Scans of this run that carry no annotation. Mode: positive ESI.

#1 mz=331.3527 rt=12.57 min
109.145   1356 / 111.134   1728 / 121.020   1559 / 131.138   1661 / 132.017   1423 / 145.049   1356 / 189.978   2203 / 193.168   1593 / 198.214   1492 / 227.805   1627 / 235.200   1457 / 241.998   1763 / 258.269   1526 / 331.355   9999

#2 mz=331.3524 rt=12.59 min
108.017   6999 / 119.136   5999 / 123.138   6567 / 189.208   5712 / 199.980   5283 / 212.233   4712 / 229.204   5141 / 271.243   5999 / 273.279   5283 / 273.305   4571 / 290.902   5570 / 316.305   4429 / 325.817   6425 / 329.336   9999

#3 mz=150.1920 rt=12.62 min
47.053   2676 / 54.960   3520 / 96.085   2394 / 106.107   2394 / 117.112   2534 / 119.113   6479 / 120.134   2605 / 121.142   2956 / 133.134   7323 / 134.152   9999 / 135.168   3169 / 136.163   2394 / 147.143   2956 / 148.179   2888

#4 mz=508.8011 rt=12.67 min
123.132   1208 / 172.179   931 / 178.205   950 / 193.171   990 / 306.359   970 / 421.429   990 / 440.695   1050 / 464.719   1821 / 467.503   1010 / 505.557   2257 / 505.736   3108 / 506.556   3227 / 506.740   1149 / 508.807   9999

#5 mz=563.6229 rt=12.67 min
123.095   611 / 159.033   2597 / 175.017   513 / 213.138   666 / 227.050   9999 / 228.042   731 / 231.027   568 / 278.291   524 / 289.263   535 / 307.356   546 / 493.506   524 / 561.596   1255 / 561.607   677 / 563.625   2729

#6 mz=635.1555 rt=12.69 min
150.155   505 / 159.035   2047 / 159.056   486 / 227.055   9999 / 228.062   629 / 279.259   486 / 363.085   1133 / 431.112   524 / 438.083   486 / 444.472   514 / 522.857   657 / 567.589   533 / 631.835   657 / 632.679   590

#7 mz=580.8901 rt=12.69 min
108.014   1794 / 227.053   9999 / 243.036   1758 / 373.363   1758 / 413.462   1794 / 439.213   1794 / 443.503   2014 / 492.779   4687 / 498.907   2014 / 520.822   1794 / 537.484   1904 / 542.767   1758 / 578.619   1977 / 578.632   2344

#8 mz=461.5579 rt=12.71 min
101.106   3232 / 132.176   3232 / 133.059   3049 / 168.184   2866 / 179.150   2866 / 188.157   3171 / 189.168   3779 / 195.225   3171 / 200.157   2927 / 318.343   3598 / 328.347   3232 / 384.453   3171 / 459.521   5912 / 459.553   9999

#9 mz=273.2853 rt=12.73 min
107.135   9999 / 124.140   7391 / 135.174   9999 / 175.227   9130 / 184.201   2825 / 185.212   8476 / 255.309   6303

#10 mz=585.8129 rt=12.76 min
99.128   5998 / 127.143   5520 / 227.049   9999 / 233.286   7042 / 244.055   6949 / 309.305   5139 / 317.365   4758 / 391.387   5046 / 490.539   4758 / 527.671   5617 / 583.665   6569 / 583.699   7233 / 583.803   5427 / 584.164   9424

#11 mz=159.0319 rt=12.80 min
103.097   3776 / 131.124   3554 / 141.125   6445 / 142.127   5776 / 143.144   4777 / 144.130   3667 / 145.138   9999 / 146.157   4665 / 157.160   4111

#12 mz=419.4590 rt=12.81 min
123.103   1656 / 149.082   1626 / 193.170   2944 / 201.881   1472 / 208.195   1626 / 285.234   1626 / 293.267   1411 / 322.352   1626 / 343.347   2790 / 359.407   2116 / 401.481   2700 / 417.430   1963 / 417.475   3098 / 419.459   9999

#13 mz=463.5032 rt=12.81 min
122.084   1198 / 173.094   1033 / 217.178   1033 / 233.216   1343 / 237.213   1136 / 249.218   1590 / 373.357   1074 / 389.423   1798 / 401.463   1280 / 407.379   1074 / 461.479   1446 / 461.490   2644 / 461.564   3945 / 463.505   9999

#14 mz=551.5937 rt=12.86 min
227.047   6991 / 236.244   2671 / 464.722   9657 / 492.759   3398 / 507.788   3349 / 515.466   2961 / 534.783   3154 / 547.753   2766 / 548.860   3203 / 549.606   2863 / 549.619   3884 / 549.681   3349 / 549.827   3203 / 551.597   9999

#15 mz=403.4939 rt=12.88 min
179.180   2140 / 201.132   2096 / 265.258   2052 / 269.163   2270 / 314.337   2358 / 317.351   2140 / 321.378   2184 / 343.321   2314 / 345.391   2751 / 387.417   2531 / 401.399   2575 / 401.426   3318 / 401.468   3798 / 403.493   9999

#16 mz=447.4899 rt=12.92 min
108.010   997 / 153.117   859 / 159.037   1306 / 207.159   1220 / 236.236   893 / 263.249   859 / 307.285   842 / 318.359   911 / 346.360   1100 / 382.360   893 / 387.459   980 / 445.470   1632 / 445.521   2474 / 447.488   9999

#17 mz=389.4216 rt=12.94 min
105.999   767 / 123.098   1080 / 133.044   1033 / 185.182   735 / 189.073   782 / 193.162   735 / 247.201   782 / 253.256   861 / 263.278   845 / 271.739   735 / 279.241   751 / 303.367   861 / 373.395   751 / 389.422   9999

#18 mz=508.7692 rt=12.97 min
123.094   699 / 165.206   527 / 296.285   613 / 313.357   581 / 371.320   656 / 391.466   785 / 436.411   527 / 443.462   548 / 505.551   677 / 505.747   774 / 506.514   634 / 506.561   1505 / 506.742   591 / 508.769   9999

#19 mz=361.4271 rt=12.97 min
113.106   2778 / 117.102   2778 / 143.130   2839 / 159.032   9999 / 160.038   2964 / 192.076   2900 / 227.049   2654 / 227.143   2715 / 231.165   2900 / 236.241   3210 / 257.270   3518 / 301.311   2778 / 313.332   3271 / 361.426   8393

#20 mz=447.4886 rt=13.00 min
106.997   5595 / 113.113   4031 / 155.141   3881 / 159.035   3732 / 179.062   3956 / 191.066   5000 / 240.017   3806 / 261.265   4180 / 361.437   4180 / 377.402   4180 / 387.465   5595 / 445.446   6267 / 445.477   5520 / 445.526   9999

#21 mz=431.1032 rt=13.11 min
91.016   2373 / 129.144   571 / 151.065   584 / 159.032   9999 / 160.032   647 / 181.160   609 / 227.051   2842 / 243.140   635 / 249.249   660 / 373.378   901 / 373.405   635 / 385.355   584 / 411.426   736 / 429.492   876

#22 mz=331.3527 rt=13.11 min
111.127   1232 / 123.136   1302 / 137.113   1091 / 171.179   1338 / 191.068   1338 / 246.251   1021 / 256.236   1478 / 265.303   1302 / 273.263   1831 / 275.238   1549 / 275.287   1514 / 290.255   1197 / 291.324   1338 / 331.354   9999

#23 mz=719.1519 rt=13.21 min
117.145   2580 / 175.013   2741 / 227.050   5912 / 243.029   9999 / 289.047   2580 / 297.077   2580 / 378.451   2634 / 389.202   2473 / 397.893   2903 / 496.026   2527 / 520.704   2365 / 585.786   2527 / 625.080   2634 / 630.126   2473

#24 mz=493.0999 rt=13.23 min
140.974   3728 / 180.146   3728 / 215.015   4321 / 216.009   3645 / 217.266   4492 / 221.029   9999 / 222.033   3899 / 262.974   3982 / 269.081   4746 / 304.276   4067 / 305.367   3728 / 351.047   7455 / 354.258   4321 / 451.428   3728

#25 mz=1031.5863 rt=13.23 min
175.203   796 / 227.047   1522 / 243.035   708 / 425.149   832 / 503.050   743 / 522.820   9999 / 523.827   3361 / 524.829   1133 / 524.923   867 / 568.144   708 / 629.151   938 / 691.137   708 / 759.152   779 / 819.111   743

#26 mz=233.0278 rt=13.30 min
96.968   5043 / 127.027   3452 / 129.002   4514 / 140.978   6547 / 141.097   4160 / 158.997   9999 / 165.021   4423 / 167.058   3806 / 170.997   3715 / 182.155   3806 / 191.062   3540 / 198.989   3540 / 212.963   3540 / 221.126   4248

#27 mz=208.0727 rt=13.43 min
97.032   3999 / 116.017   4106 / 121.002   8632 / 122.005   4106 / 132.961   4526 / 134.030   4316 / 139.022   9999 / 151.008   5473 / 157.043   7685 / 160.979   5156 / 161.017   4106 / 165.040   4316 / 175.061   4631 / 194.997   5053

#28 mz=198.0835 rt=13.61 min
68.086   2805 / 96.978   3452 / 108.066   4604 / 110.051   3669 / 121.004   6835 / 139.009   4675 / 140.978   3596 / 141.016   5468 / 157.032   9999 / 158.028   4101 / 159.034   2805 / 175.044   7768 / 176.047   2949 / 177.056   3813

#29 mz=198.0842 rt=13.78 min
107.034   2346 / 109.987   2160 / 115.015   3025 / 117.121   2407 / 121.006   7284 / 121.151   1852 / 122.999   2407 / 139.014   9999 / 140.990   1914 / 142.019   2469 / 145.010   3642 / 157.032   3828 / 175.042   4074 / 175.063   2778

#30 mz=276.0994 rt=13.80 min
57.926   4553 / 99.112   4643 / 155.052   4375 / 165.975   5000 / 179.002   3840 / 183.992   4643 / 184.987   5981 / 192.023   3840 / 196.013   4284 / 199.019   9999 / 201.011   5268 / 215.007   5087 / 217.034   8393 / 235.050   6874

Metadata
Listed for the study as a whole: Acropora, Porites
Mass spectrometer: maXis
Method: maXis qTOF positive mode
Extract: 70% methanol
Material: coral or algae tissue disc
Setting: Vostok island
Transect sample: D
Study: Southern Line Islands Coral Interactions metabolome
MassIVE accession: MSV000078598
